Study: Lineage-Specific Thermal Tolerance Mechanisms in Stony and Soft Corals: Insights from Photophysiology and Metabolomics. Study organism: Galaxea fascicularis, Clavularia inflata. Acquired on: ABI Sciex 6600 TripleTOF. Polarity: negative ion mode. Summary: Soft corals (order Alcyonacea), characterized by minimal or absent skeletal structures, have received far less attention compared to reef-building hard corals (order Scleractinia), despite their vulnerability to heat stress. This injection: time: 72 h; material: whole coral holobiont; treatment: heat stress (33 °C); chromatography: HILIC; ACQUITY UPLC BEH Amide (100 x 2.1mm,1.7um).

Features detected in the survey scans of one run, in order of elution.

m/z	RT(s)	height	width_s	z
238.870	396	3.5e6	8	-
234.872	396	2.9e6	7	-
236.870	396	1.9e6	7	-
159.894	396	6.6e5	7	-
87.020	397	4.6e6	3	1
117.021	397	1.1e6	46	-
163.025	398	6.9e6	7	1
381.009	398	7.4e5	23	-
365.032	399	1.3e6	23	-
183.031	400	5.9e5	108	-
110.036	400	4.5e6	11	-
124.052	400	2.4e6	13	-
247.500	400	5.2e5	3	-
87.020	401	4.6e6	4	-
103.015	401	1.9e6	7	-
628.985	401	6.2e5	16	-
91.030	402	6.9e6	5	-
174.993	402	8.4e5	30	-
359.015	402	8.2e5	15	1
613.008	402	7.8e5	17	-
169.052	402	5.0e5	120	-
164.035	402	5.4e5	27	-
283.029	403	1.8e6	51	-
749.236	403	8.3e5	3	1
531.005	403	5.9e5	17	-
180.030	403	5.5e5	241	-
159.043	403	5.4e5	34	-
141.020	404	5.4e5	93	-
343.037	404	5.2e5	14	-
364.951	405	5.0e5	3	-
195.906	406	5.0e6	14	-
117.929	406	1.8e6	9	-
192.911	406	1.7e6	10	-
196.904	406	1.5e6	13	-
282.948	406	1.4e6	3	-
114.934	406	7.9e5	10	-
342.957	406	7.5e5	3	-
424.960	406	6.5e5	3	-
272.883	406	2.6e6	17	-
200.945	406	2.0e6	3	-
